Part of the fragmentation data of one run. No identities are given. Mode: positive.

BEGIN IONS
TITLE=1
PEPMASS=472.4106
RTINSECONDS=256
59.0621 776
101.1208 63
203.1475 60
219.1733 248
219.1843 103
308.9719 37
351.2338 39
352.2727 78
413.3058 85
455.3085 89
472.4095 999
END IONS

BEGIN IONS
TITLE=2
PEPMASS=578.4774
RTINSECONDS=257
97.1061 15
100.1150 53
153.0611 24
165.1594 23
209.1499 18
237.1828 26
251.1662 23
265.1760 28
279.1999 35
279.2315 95
280.2364 86
281.2344 61
291.2303 22
293.2458 39
307.2366 33
307.2615 32
321.2321 17
335.2625 53
347.2671 23
349.2803 25
391.3248 26
391.3387 25
405.3680 20
419.3562 136
419.3746 50
435.3445 41
449.3636 20
461.3638 135
479.3722 631
480.3962 17
525.3142 26
525.4618 62
542.4748 22
543.4782 239
560.4803 82
561.4845 999
END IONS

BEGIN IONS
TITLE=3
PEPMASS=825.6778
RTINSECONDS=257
59.0520 14
117.0908 43
175.1326 82
233.1743 68
291.2166 45
349.2569 30
407.3043 14
541.3933 999
808.6494 335
825.6742 698
END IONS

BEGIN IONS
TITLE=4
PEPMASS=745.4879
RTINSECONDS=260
163.1115 41
203.1438 23
219.1745 999
672.4008 25
728.4590 135
745.4854 937
END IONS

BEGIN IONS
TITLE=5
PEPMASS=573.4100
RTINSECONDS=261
59.0617 97
111.0984 24
116.9658 6
116.9722 45
159.1187 7
195.0368 214
237.0719 9
237.0860 13
280.0934 19
379.3325 6
411.0336 12
469.0754 75
502.4643 25
513.2317 6
513.2589 13
538.4391 13
556.2753 34
556.4270 82
573.4125 999
END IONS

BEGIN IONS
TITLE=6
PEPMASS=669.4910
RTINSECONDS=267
59.0621 13
86.0979 5
146.9827 22
195.0336 13
252.2278 7
279.0992 9
486.4275 286
607.2272 5
610.4207 372
634.5448 35
652.5450 16
667.3327 5
669.4909 999
END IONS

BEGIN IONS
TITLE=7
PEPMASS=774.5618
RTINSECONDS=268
184.0739 195
185.0746 6
756.5516 441
774.5573 999
END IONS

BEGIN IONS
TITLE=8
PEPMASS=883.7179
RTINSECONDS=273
59.0520 12
117.0917 37
175.1331 85
233.1758 71
291.2167 49
349.2607 31
407.2997 20
599.4368 999
866.6938 364
883.7197 860
END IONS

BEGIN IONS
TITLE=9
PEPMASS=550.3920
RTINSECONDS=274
121.0664 10
133.1079 30
133.1217 11
137.0956 22
165.0907 999
179.1010 26
187.1108 21
205.1179 26
221.0813 18
284.2072 16
290.2081 42
347.3046 23
359.2598 23
429.3727 376
506.2764 14
550.3993 785
END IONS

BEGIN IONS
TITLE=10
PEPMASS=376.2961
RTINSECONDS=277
71.0846 42
81.0699 98
162.9377 64
182.1901 90
249.2522 53
256.9628 791
267.2707 301
274.9902 28
314.9934 119
315.9893 298
341.1962 62
341.2666 62
341.3024 999
341.3279 31
359.3100 531
370.2386 129
374.2632 162
374.2850 65
END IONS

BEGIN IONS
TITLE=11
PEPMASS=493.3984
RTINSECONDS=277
59.0634 818
195.0370 58
217.0106 122
238.9893 32
239.0004 176
364.1795 474
411.0724 126
419.2405 85
433.0341 560
476.2976 633
493.3951 999
END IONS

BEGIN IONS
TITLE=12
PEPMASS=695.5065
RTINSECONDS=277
59.0634 11
146.9829 15
299.0151 10
328.2926 8
472.4549 6
512.4425 195
580.5420 153
636.4388 350
695.5057 999
END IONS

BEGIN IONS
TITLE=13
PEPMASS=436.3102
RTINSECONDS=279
57.0712 10
71.0871 39
85.1025 24
98.9764 23
127.1516 19
149.0246 73
153.0610 14
167.0348 15
231.0112 15
239.1255 11
256.9655 22
275.1685 51
278.1910 15
282.1805 27
293.1837 15
295.1906 32
306.2115 23
310.1998 26
314.9852 15
315.9882 18
333.1759 16
334.2555 19
366.2723 16
374.2717 68
376.0110 17
376.2885 544
377.2147 11
385.2140 11
394.2961 92
418.3354 40
418.3683 24
419.1626 209
419.3161 141
419.3451 15
419.3760 14
436.3123 999
END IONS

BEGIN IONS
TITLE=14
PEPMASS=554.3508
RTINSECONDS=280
57.0720 18
195.0380 15
207.0376 47
211.0641 11
217.0183 999
223.0648 84
225.0400 11
266.9854 20
266.9966 51
267.0099 12
281.0518 55
297.0804 13
341.0161 27
355.0749 185
355.0953 55
360.3257 14
371.0858 24
371.0942 61
371.1037 31
371.1147 45
417.2890 15
436.3020 46
436.3269 31
495.2205 41
537.4464 68
554.3582 187
END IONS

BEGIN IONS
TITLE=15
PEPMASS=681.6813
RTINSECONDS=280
133.0869 13
195.0360 12
240.0113 35
253.0701 22
343.3344 10
344.3493 430
440.1935 29
440.2236 23
495.2513 46
495.2695 12
496.2625 106
496.2878 26
551.3239 42
552.3354 314
552.9331 20
584.4576 27
607.4090 14
608.3864 241
608.4132 68
608.4477 21
619.4087 35
619.4263 35
621.4116 138
621.4406 32
622.0546 21
623.3806 28
663.4765 22
664.4522 999
END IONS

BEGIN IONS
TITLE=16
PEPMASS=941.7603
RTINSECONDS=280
117.0908 32
175.1335 83
233.1747 77
291.2146 53
349.2585 29
407.2898 18
407.3083 18
465.3350 28
523.3727 11
657.4734 997
924.7324 293
941.7576 999
END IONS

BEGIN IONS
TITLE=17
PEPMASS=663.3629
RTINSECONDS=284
59.0638 57
124.9966 15
184.0736 999
185.0747 358
186.0797 194
495.2630 179
551.3110 50
551.3334 94
603.1583 27
603.4287 14
605.3134 44
605.3387 20
607.3561 14
607.3900 152
627.4229 89
645.5134 21
663.3641 841
END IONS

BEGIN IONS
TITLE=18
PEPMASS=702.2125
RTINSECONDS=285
73.0491 14
147.0671 16
184.0722 16
207.0355 53
221.0782 19
223.0619 132
266.9886 19
267.0013 111
281.0508 200
285.0113 49
297.0737 26
297.0906 64
299.0631 23
315.1033 23
324.9800 17
341.0162 302
355.0707 723
359.0325 24
371.1004 557
429.0843 389
445.1191 478
503.1170 42
503.1408 21
503.3087 58
519.1307 22
519.1596 15
577.1257 23
642.3294 16
643.2884 203
643.3244 35
644.2908 171
644.3212 29
661.3054 19
667.1619 104
667.2217 14
702.2116 999
END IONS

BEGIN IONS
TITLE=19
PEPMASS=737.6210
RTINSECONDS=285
59.0525 30
117.0949 106
175.1326 93
184.0760 31
233.1741 71
291.2099 22
291.2252 10
349.2671 10
367.2732 26
417.2108 11
425.3114 999
483.3530 12
677.3798 23
677.4305 35
678.3944 12
678.5026 14
719.5430 26
720.6033 266
737.6161 451
END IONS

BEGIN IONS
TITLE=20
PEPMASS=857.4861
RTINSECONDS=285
116.9681 33
184.0719 18
195.0354 241
219.1751 46
237.0815 999
275.0822 51
318.0891 29
361.0934 42
579.2625 73
582.2598 10
599.4939 19
643.2913 52
644.2879 12
663.5244 27
797.4295 500
797.5527 25
857.4841 451
END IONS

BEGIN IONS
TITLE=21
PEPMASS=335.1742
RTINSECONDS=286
191.0986 85
222.7912 184
222.8954 276
227.1752 464
229.7468 93
234.0008 189
243.1836 288
271.2133 203
279.1245 669
335.1738 999
END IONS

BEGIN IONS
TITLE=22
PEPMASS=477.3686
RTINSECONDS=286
57.0727 14
59.0610 16
121.1032 12
143.0856 11
147.0206 16
147.1200 44
159.0784 47
193.0415 32
205.0415 29
211.0542 14
213.1645 38
215.1448 110
215.1665 12
223.0517 144
231.1730 12
241.0638 18
243.1793 38
269.1927 15
271.2057 191
279.1133 251
281.1262 18
297.1319 26
305.0325 163
331.0898 17
335.1766 596
343.0856 13
361.0981 358
417.1579 999
END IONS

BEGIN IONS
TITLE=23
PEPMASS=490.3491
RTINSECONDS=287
305.1266 119
361.1932 569
417.1584 74
417.2610 407
473.3174 999
473.3578 78
END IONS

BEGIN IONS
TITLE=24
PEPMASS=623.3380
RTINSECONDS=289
215.1423 37
216.1472 36
223.0522 137
224.0538 100
225.0570 50
241.0588 22
271.2061 61
272.2081 91
273.2103 58
279.1147 99
280.1170 124
281.1204 80
335.1752 70
336.1820 129
337.1847 97
379.0997 19
397.0554 21
398.0652 34
399.0675 39
434.1566 59
435.1582 46
453.1221 41
454.1262 186
455.1267 265
509.1815 76
510.1880 509
511.1910 999
566.2435 210
567.2522 778
621.3173 30
END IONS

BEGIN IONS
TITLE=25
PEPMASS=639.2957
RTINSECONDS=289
215.1427 34
216.1459 27
223.0517 78
224.0551 51
241.0627 16
242.1978 15
243.1738 14
244.1777 14
271.2053 69
272.2091 86
279.1141 98
280.1175 84
297.1237 17
298.1282 14
335.1768 112
336.1808 137
397.0603 32
398.0640 32
433.1522 20
434.1573 25
453.1220 115
454.1257 148
509.1835 253
510.1864 354
565.2463 143
566.2486 452
620.3247 41
621.3096 121
622.3102 999
623.3618 50
623.3912 16
623.7322 53
623.7764 14
623.9470 82
624.1409 60
624.3273 47
END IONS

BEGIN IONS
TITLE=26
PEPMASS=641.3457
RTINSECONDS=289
223.0504 17
224.0545 15
272.2082 16
273.2112 10
279.1143 13
280.1182 21
281.1201 16
335.1756 11
336.1805 24
337.1842 20
454.1244 17
455.1309 36
456.1301 34
509.1810 11
510.1861 34
511.1910 121
512.1950 173
566.2467 11
567.2506 74
568.2573 169
622.3151 18
623.3160 51
624.3190 999
641.3461 160
END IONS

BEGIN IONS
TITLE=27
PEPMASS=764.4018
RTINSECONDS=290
126.0916 114
127.0745 50
143.0901 31
144.0728 24
144.1012 569
184.0703 138
282.2770 611
335.1764 27
385.2589 58
385.2898 58
509.1804 129
509.1987 22
565.2509 23
565.2748 54
579.5303 205
579.5509 59
621.3066 876
621.3616 37
643.2830 137
644.2572 79
644.2806 226
644.3116 62
644.3242 25
663.3296 63
703.3001 39
704.2975 601
704.3226 65
705.2908 26
721.3329 53
722.2772 44
722.2922 57
722.3206 136
729.4788 27
746.5247 54
747.5381 22
764.4067 999
END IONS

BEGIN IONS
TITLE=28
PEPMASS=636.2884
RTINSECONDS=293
184.0723 25
195.0412 40
217.0341 12
265.0966 47
281.0988 30
299.1387 23
321.1607 28
337.1586 125
421.0835 11
442.2896 17
442.3044 13
477.1620 39
494.9227 21
509.1744 18
521.4868 12
526.4733 18
533.2385 12
534.9885 25
544.4866 14
565.2328 25
575.9406 19
576.2474 13
589.2711 13
589.2922 15
601.4798 30
601.5283 16
619.2936 999
619.4633 35
621.3113 132
621.3492 18
END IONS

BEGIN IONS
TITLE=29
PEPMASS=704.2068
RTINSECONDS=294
73.0483 21
184.0735 110
185.0762 32
207.0284 24
209.0271 31
223.0641 107
224.0630 24
266.9985 35
269.0056 43
281.0511 67
283.0503 72
298.0888 20
341.0119 60
341.0306 28
342.0182 45
343.0157 94
355.0698 207
356.0711 142
357.0697 276
371.1036 157
372.1038 92
373.1018 177
429.0893 110
430.0945 46
431.0823 166
445.1263 84
447.1232 190
643.2736 31
643.3075 88
644.2346 20
644.2945 999
645.3003 31
646.2972 41
653.1530 29
669.1813 130
704.2130 739
END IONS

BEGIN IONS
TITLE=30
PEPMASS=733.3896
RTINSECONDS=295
111.0919 159
112.0878 42
112.0984 62
113.1096 105
147.0036 41
184.0717 200
282.2786 938
337.2745 999
339.2867 124
525.0090 96
571.1292 80
620.0238 42
638.0509 85
671.0725 87
672.2246 87
673.4445 65
673.4583 109
716.5251 916
733.3915 654
END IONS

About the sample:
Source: Homo sapiens
Study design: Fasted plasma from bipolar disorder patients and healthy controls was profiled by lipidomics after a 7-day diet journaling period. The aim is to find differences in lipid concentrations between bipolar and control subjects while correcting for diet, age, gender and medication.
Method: positive mode QTOF
Clinical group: bipolar disorder (type I)
Material: fasted plasma
Title: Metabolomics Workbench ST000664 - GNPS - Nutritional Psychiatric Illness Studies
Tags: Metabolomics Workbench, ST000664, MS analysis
